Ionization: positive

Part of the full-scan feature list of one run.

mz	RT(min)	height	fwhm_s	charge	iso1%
158.003	9.68	1.9e1	3	-	-
186.960	9.69	4.4e1	7	-	-
112.957	9.69	1.1e1	4	-	-
102.013	9.72	1.0e1	8	-	-
139.990	9.73	1.9e1	4	-	-
130.009	9.76	1.1e1	3	-	-
112.518	9.77	1.7e1	21	-	-
111.981	9.77	1.6e1	3	-	-
169.980	9.78	1.7e1	8	-	-
172.000	9.78	1.2e1	6	-	-
154.998	9.79	1.6e1	6	-	-
258.889	9.79	8.1e0	3	-	-
141.962	9.80	4.6e1	7	-	-
100.507	9.80	2.1e1	7	-	-
186.964	9.81	4.3e1	4	-	-
158.005	9.82	2.9e1	7	-	-
241.890	9.85	2.3e1	7	-	-
142.970	9.85	1.1e1	6	-	-
141.964	9.87	4.0e1	6	-	-
165.988	9.87	1.2e1	5	-	-
111.986	9.88	2.0e1	17	-	-
100.015	9.89	9.1e0	7	-	-
184.993	9.90	1.7e1	4	-	-
159.968	9.92	1.3e1	5	-	-
139.991	9.93	2.7e1	10	-	-
154.994	9.94	2.1e1	8	-	-
117.963	9.94	1.0e1	3	-	-
186.963	9.94	4.1e1	4	-	-
242.897	9.94	9.1e0	5	-	-
102.013	9.96	1.3e1	11	-	-
172.000	9.96	1.2e1	5	-	-
130.015	9.97	1.6e1	4	-	-
158.008	9.98	2.4e1	11	-	-
143.044	9.98	9.1e0	4	-	-
111.523	10.00	2.2e1	6	-	-
415.214	10.02	4.3e1	3	-	-
186.962	10.03	4.7e1	5	-	-
143.968	10.05	1.7e1	3	-	-
184.987	10.06	2.0e1	5	-	-
169.981	10.08	1.5e1	4	-	-
158.005	10.09	2.9e1	11	-	-
446.259	10.09	1.9e1	7	-	-
113.016	10.10	1.4e1	18	-	-
184.986	10.11	2.8e1	8	-	-
140.997	10.11	1.3e1	3	-	-
141.964	10.17	4.5e1	11	-	-
145.931	10.17	9.9e0	7	-	-
169.983	10.19	1.6e1	3	-	-
186.962	10.20	3.6e1	4	-	-
141.960	10.20	3.3e1	3	-	-
143.965	10.20	2.7e1	6	-	-
130.972	10.21	3.6e1	2	-	-
346.302	10.22	3.0e1	7	-	-
111.521	10.22	2.2e1	42	-	-
337.244	10.22	2.1e1	5	-	-
241.888	10.22	1.8e1	4	-	-
154.990	10.22	1.2e1	4	-	-
130.968	10.23	3.4e1	3	-	-
360.315	10.24	3.4e1	3	-	-
135.117	10.24	9.9e0	6	-	-
705.332	10.26	4.4e1	5	-	-
113.018	10.26	1.4e1	22	-	-
707.332	10.26	1.2e1	5	-	-
734.297	10.26	8.1e0	4	-	-
704.326	10.27	3.2e1	3	-	-
113.015	10.27	1.2e1	5	-	-
186.964	10.27	4.1e1	4	-	-
113.965	10.28	5.0e1	4	-	-
677.386	10.28	3.2e1	5	-	-
309.209	10.28	1.4e1	4	-	-
572.260	10.28	9.0e0	5	-	-
140.998	10.29	1.2e1	4	-	-
355.277	10.31	1.0e1	5	-	-
615.300	10.32	1.2e1	4	-	-
144.985	10.32	1.0e1	3	-	-
186.962	10.33	3.8e1	18	-	-
154.996	10.33	1.6e1	3	-	-
100.012	10.33	8.1e0	11	-	-
169.985	10.34	1.4e1	4	-	-
139.992	10.35	2.2e1	7	-	-
696.407	10.38	1.2e1	4	-	-
115.970	10.38	2.9e1	14	-	-
705.334	10.38	1.5e1	6	-	-
101.074	10.38	9.1e0	7	-	-
354.283	10.41	4.7e1	3	-	-
130.970	10.42	4.1e1	45	-	-
498.313	10.42	2.0e1	3	-	-
516.325	10.42	1.2e1	4	-	-
335.259	10.43	4.3e1	8	-	-
731.301	10.43	3.5e1	6	-	-
261.222	10.43	3.4e1	2	-	-
111.519	10.43	2.0e1	9	-	-
130.013	10.43	1.4e1	4	-	-
492.276	10.43	3.7e1	3	-	-
241.888	10.43	1.6e1	8	-	-
141.958	10.44	3.0e1	4	-	-
139.990	10.44	2.5e1	7	-	-
452.248	10.44	2.0e1	5	-	-
158.007	10.45	2.4e1	2	-	-
111.986	10.45	1.9e1	19	-	-
140.999	10.45	1.5e1	6	-	-
184.987	10.46	1.8e1	9	-	-
169.977	10.46	1.0e1	8	-	-
156.977	10.49	1.0e1	3	-	-
492.278	10.50	2.1e1	5	-	-
112.961	10.51	1.4e1	15	-	-
145.951	10.51	1.1e1	5	-	-
367.147	10.53	4.5e1	6	1	36
367.150	10.54	4.1e1	6	-	-
659.366	10.54	1.9e1	3	-	-
704.314	10.54	1.5e1	5	-	-
696.391	10.54	1.0e1	5	-	-
335.265	10.54	4.9e1	13	-	-
515.324	10.54	2.2e1	5	-	-
128.954	10.55	3.3e1	29	-	-
286.122	10.55	1.0e1	6	-	-
110.517	10.55	8.6e0	5	-	-
125.968	10.55	8.1e0	6	-	-
101.072	10.56	1.4e1	5	-	-
143.965	10.57	2.2e1	21	-	-
117.960	10.57	8.3e0	3	-	-
595.290	10.58	2.3e1	5	1	39
165.991	10.58	1.0e1	10	-	-
492.269	10.59	1.8e1	4	-	-
241.887	10.59	1.6e1	8	-	-
158.007	10.60	2.5e1	9	-	-
139.993	10.60	3.1e1	15	-	-
184.993	10.60	2.0e1	9	-	-
659.362	10.60	9.1e0	5	-	-
477.279	10.61	2.7e1	4	-	-
617.261	10.61	1.2e1	4	-	-
186.958	10.62	4.1e1	4	-	-
113.018	10.62	1.8e1	9	-	-
261.223	10.63	2.3e1	4	-	-
731.303	10.70	2.2e1	4	-	-
169.982	10.70	1.0e1	4	-	-
163.996	10.70	8.1e0	4	-	-
367.146	10.71	2.7e1	6	-	-
368.155	10.71	1.3e1	6	-	-
111.988	10.71	1.6e1	8	-	-
497.311	10.71	1.1e1	7	-	-
100.014	10.71	1.0e1	10	-	-
182.972	10.72	1.3e1	6	-	-
158.004	10.74	2.6e1	14	-	-
595.290	10.74	1.4e1	6	-	-
114.968	10.75	1.2e1	4	-	-
477.287	10.76	1.8e1	5	-	-
112.959	10.76	1.8e1	7	-	-
130.011	10.76	1.5e1	26	-	-
101.075	10.76	1.0e1	6	-	-
141.001	10.77	1.5e1	3	-	-
117.962	10.79	8.9e0	3	-	-
171.993	10.80	1.2e1	5	-	-
494.339	10.80	1.1e1	3	-	-
154.991	10.82	1.6e1	4	-	-
241.890	10.82	1.3e1	6	-	-
156.993	10.83	1.2e1	5	-	-
140.998	10.84	1.8e1	6	-	-
112.969	10.86	1.6e1	3	-	-
110.519	10.87	9.1e0	4	-	-
139.990	10.87	3.8e1	27	-	-
241.887	10.87	1.6e1	6	-	-
111.521	10.90	2.9e1	46	-	-
139.027	10.90	8.1e0	8	-	-
243.893	10.91	1.1e1	3	-	-
353.146	10.91	8.1e0	4	-	-
351.147	10.92	1.8e1	4	-	-
117.963	10.92	9.1e0	7	-	-
111.987	10.95	1.5e1	6	-	-
159.969	10.95	1.4e1	6	-	-
112.964	10.95	1.0e1	4	-	-
145.963	10.96	8.3e0	4	-	-
113.016	10.98	1.9e1	7	-	-
101.067	10.98	9.8e0	4	-	-
158.005	10.98	2.6e1	14	-	-
110.019	11.00	4.6e1	31	-	-
140.998	11.01	1.1e1	3	-	-
348.146	11.01	8.1e0	5	-	-
128.953	11.03	3.6e1	11	-	-
112.519	11.05	1.4e1	9	-	-
112.958	11.05	1.1e1	5	-	-
1009.507	11.06	1.8e1	5	1	86
154.996	11.06	1.5e1	3	-	-
562.181	11.06	1.0e1	3	-	-
527.242	11.07	4.1e1	5	-	-
559.175	11.07	2.8e1	3	-	-
259.209	11.07	1.6e1	3	-	-
560.186	11.07	1.5e1	6	-	-
307.191	11.07	1.5e1	3	-	-
241.890	11.07	1.2e1	4	-	-
348.141	11.07	1.1e1	5	-	-
247.062	11.07	8.9e0	3	-	-
128.957	11.08	3.1e1	7	-	-
469.243	11.08	3.0e1	12	-	-
335.260	11.08	1.9e1	4	-	-
469.236	11.09	4.1e1	6	-	-
281.090	11.09	1.2e1	10	-	-
101.072	11.09	1.1e1	9	-	-
561.172	11.10	1.8e1	11	-	-
307.199	11.10	1.1e1	5	-	-
165.995	11.12	1.0e1	5	-	-
558.176	11.14	2.7e1	5	-	-
145.934	11.14	9.9e0	5	-	-
300.977	11.15	1.1e1	9	-	-
184.992	11.16	2.1e1	9	-	-
241.889	11.16	1.8e1	8	-	-
982.549	11.16	1.3e1	4	1	62
156.968	11.16	1.0e1	4	-	-
337.279	11.18	3.5e1	6	-	-
182.976	11.18	1.7e1	4	-	-
506.255	11.19	2.3e1	7	-	-
144.987	11.19	1.2e1	4	-	-
169.987	11.19	1.1e1	5	-	-
186.965	11.20	4.3e1	16	-	-
480.299	11.20	1.9e1	5	-	-
240.105	11.20	1.8e1	5	-	-
117.961	11.20	1.5e1	8	-	-
452.242	11.20	3.2e1	8	-	-
412.211	11.20	2.0e1	8	-	-
143.962	11.21	2.1e1	3	-	-
636.202	11.21	1.4e1	4	-	-
113.015	11.22	1.8e1	11	-	-
101.070	11.22	1.4e1	4	-	-
159.965	11.22	1.2e1	5	-	-
633.200	11.23	3.4e1	2	-	-
130.968	11.24	2.5e1	5	-	-
559.184	11.24	1.6e1	4	-	-
287.633	11.24	1.3e1	8	-	-
639.197	11.24	1.0e1	4	-	-
635.202	11.25	4.4e1	4	-	-
527.242	11.25	2.6e1	8	-	-
637.207	11.25	2.5e1	5	-	-
154.990	11.25	1.9e1	4	-	-
535.218	11.25	1.0e1	4	-	-
130.015	11.25	9.1e0	5	-	-
479.297	11.26	4.9e1	6	-	-
141.964	11.26	3.8e1	16	-	-
469.233	11.26	2.6e1	3	-	-
487.243	11.26	5.0e1	6	-	-
633.209	11.26	2.8e1	4	-	-
581.293	11.26	1.9e1	9	-	-
100.510	11.27	3.5e1	8	-	-
335.261	11.27	2.9e1	5	-	-
596.318	11.28	1.8e1	5	-	-
532.352	11.29	2.9e1	9	-	-
561.276	11.29	2.7e1	3	-	-
336.273	11.29	1.1e1	5	-	-
337.276	11.30	3.4e1	3	-	-
354.281	11.30	3.2e1	2	-	-
117.964	11.30	1.0e1	4	-	-
184.984	11.31	1.9e1	6	-	-
596.302	11.31	1.6e1	7	-	-
546.348	11.31	1.5e1	6	-	-
338.288	11.31	1.3e1	3	-	-
241.886	11.31	1.6e1	7	-	-
101.073	11.31	1.3e1	6	-	-
111.984	11.31	1.0e1	3	-	-
337.282	11.32	2.9e1	3	-	-
261.229	11.33	2.4e1	3	-	-
100.013	11.33	1.2e1	6	-	-
114.966	11.33	1.0e1	5	-	-
142.996	11.33	9.1e0	6	-	-
112.518	11.34	1.9e1	26	-	-
144.988	11.34	9.8e0	4	-	-
633.211	11.35	3.0e1	3	-	-
165.987	11.35	1.3e1	3	-	-
158.005	11.37	2.1e1	10	-	-
141.961	11.38	4.5e1	8	-	-
580.295	11.38	2.6e1	5	-	-
113.017	11.38	2.0e1	11	-	-
140.998	11.38	1.4e1	17	-	-
261.221	11.39	2.3e1	5	-	-
143.963	11.39	2.2e1	11	-	-
154.991	11.39	1.6e1	6	-	-
130.970	11.40	2.7e1	13	-	-
601.254	11.40	1.1e1	4	-	-
159.969	11.40	1.0e1	5	-	-
333.251	11.41	4.8e1	9	-	-
558.167	11.41	1.1e1	5	-	-
560.189	11.42	1.4e1	6	-	-
488.251	11.42	2.7e1	7	-	-
537.300	11.42	2.4e1	5	-	-
581.304	11.42	1.1e1	5	-	-
141.967	11.43	3.9e1	4	-	-
336.272	11.43	3.3e1	7	-	-
471.259	11.43	9.1e0	5	-	-
130.973	11.44	2.3e1	4	-	-
508.283	11.45	1.6e1	7	-	-
169.980	11.46	8.1e0	4	-	-
507.273	11.47	4.4e1	14	-	-
529.248	11.47	1.7e1	4	-	-
489.262	11.48	2.3e1	10	-	-
469.241	11.48	3.0e1	4	-	-
452.246	11.49	2.0e1	11	-	-
130.013	11.49	1.2e1	6	-	-
505.254	11.51	1.7e1	7	-	-
112.963	11.51	1.0e1	4	-	-
537.309	11.53	4.9e1	4	-	-
532.358	11.53	3.8e1	4	-	-
141.964	11.53	3.3e1	10	-	-
497.315	11.53	2.3e1	7	-	-
158.008	11.53	2.1e1	8	-	-
546.361	11.53	1.8e1	3	-	-
533.350	11.53	1.2e1	8	-	-
243.212	11.54	1.3e1	4	-	-
261.226	11.55	3.6e1	6	-	-
130.972	11.55	2.2e1	11	-	-
568.235	11.55	1.7e1	4	-	-
333.244	11.56	4.3e1	5	-	-
113.015	11.57	2.2e1	11	-	-
505.257	11.58	1.8e1	2	-	-
561.186	11.58	1.3e1	3	-	-
508.285	11.58	1.1e1	5	-	-
111.984	11.59	1.1e1	4	-	-
141.995	11.59	9.7e0	4	-	-
143.962	11.60	2.2e1	6	-	-
111.987	11.62	1.2e1	4	-	-
579.291	11.63	3.9e1	8	-	-
165.985	11.64	9.1e0	4	-	-
130.009	11.64	8.1e0	4	-	-
261.228	11.66	2.2e1	4	-	-
598.318	11.66	1.3e1	6	-	-
101.012	11.66	9.1e0	3	-	-
158.007	11.68	2.0e1	5	-	-
154.967	11.68	1.1e1	5	-	-
569.232	11.69	1.3e1	5	-	-
143.963	11.69	3.0e1	5	-	-
354.270	11.69	2.3e1	5	-	-
101.075	11.69	1.2e1	8	-	-
261.224	11.70	2.2e1	6	-	-
141.000	11.70	1.9e1	4	-	-
141.964	11.72	4.5e1	6	-	-
243.885	11.72	1.0e1	3	-	-
1103.557	11.73	1.1e1	2	-	-
110.021	11.75	3.0e1	9	-	-
159.968	11.75	8.1e0	5	-	-
125.967	11.76	8.1e0	10	-	-
1103.820	11.77	1.1e1	5	-	-
186.962	11.78	3.5e1	5	-	-
158.002	11.78	1.7e1	8	-	-
143.966	11.79	2.6e1	8	-	-
130.968	11.79	2.2e1	5	-	-
111.986	11.79	1.2e1	6	-	-
141.967	11.80	4.1e1	2	-	-
337.274	11.80	3.3e1	5	-	-
184.989	11.80	3.2e1	29	-	-
597.303	11.80	2.6e1	7	-	-
145.955	11.80	1.1e1	4	-	-
137.963	11.81	9.1e0	3	-	-
507.268	11.82	1.8e1	6	1	17
241.891	11.82	1.7e1	7	-	-
496.339	11.83	3.3e1	7	-	-
169.982	11.83	9.1e0	3	-	-
139.992	11.84	4.0e1	13	-	-
280.241	11.84	1.5e1	6	-	-
660.504	11.86	1.5e1	2	-	-
415.223	11.87	1.0e1	5	-	-
184.989	11.88	2.9e1	6	-	-
112.520	11.88	1.8e1	8	-	-
137.975	11.88	1.1e1	5	-	-
748.530	11.88	9.8e0	4	-	-
140.998	11.89	1.9e1	21	-	-
144.990	11.90	1.0e1	5	-	-
159.970	11.91	8.9e0	5	-	-
165.988	11.91	1.5e1	13	-	-
100.013	11.91	1.5e1	4	-	-
158.004	11.92	1.9e1	6	-	-
573.443	11.92	9.4e0	7	-	-
130.007	11.93	8.5e0	6	-	-
433.236	11.94	2.4e1	11	-	-
243.892	11.94	1.2e1	6	-	-
114.971	11.94	9.1e0	4	-	-
111.986	11.95	1.8e1	13	-	-
496.342	11.95	1.6e1	4	-	-
529.419	11.96	1.2e1	3	-	-
511.396	11.96	8.1e0	4	-	-
112.517	11.97	2.1e1	8	-	-
117.962	11.97	1.1e1	10	-	-
139.990	11.97	3.8e1	2	-	-
291.258	11.97	3.2e1	4	-	-
115.967	11.97	3.0e1	31	-	-
141.989	11.97	2.0e1	4	-	-
467.361	11.97	1.6e1	5	-	-
144.985	11.97	1.1e1	4	-	-
445.314	11.98	4.7e1	11	-	-
423.335	11.98	3.6e1	4	-	-
322.289	11.98	1.8e1	4	-	-
498.404	11.98	1.6e1	7	-	-
410.346	11.99	4.1e1	3	-	-
468.387	11.99	2.6e1	4	-	-
411.355	11.99	1.4e1	3	-	-
358.274	12.00	1.8e1	3	-	-
410.352	12.02	4.9e1	10	-	-
424.363	12.02	4.5e1	11	-	-
445.323	12.02	3.8e1	8	-	-
512.418	12.02	1.4e1	7	-	-
144.981	12.02	1.0e1	3	-	-
415.301	12.02	1.6e1	3	-	-
434.237	12.02	1.1e1	4	-	-
184.990	12.03	3.5e1	5	-	-
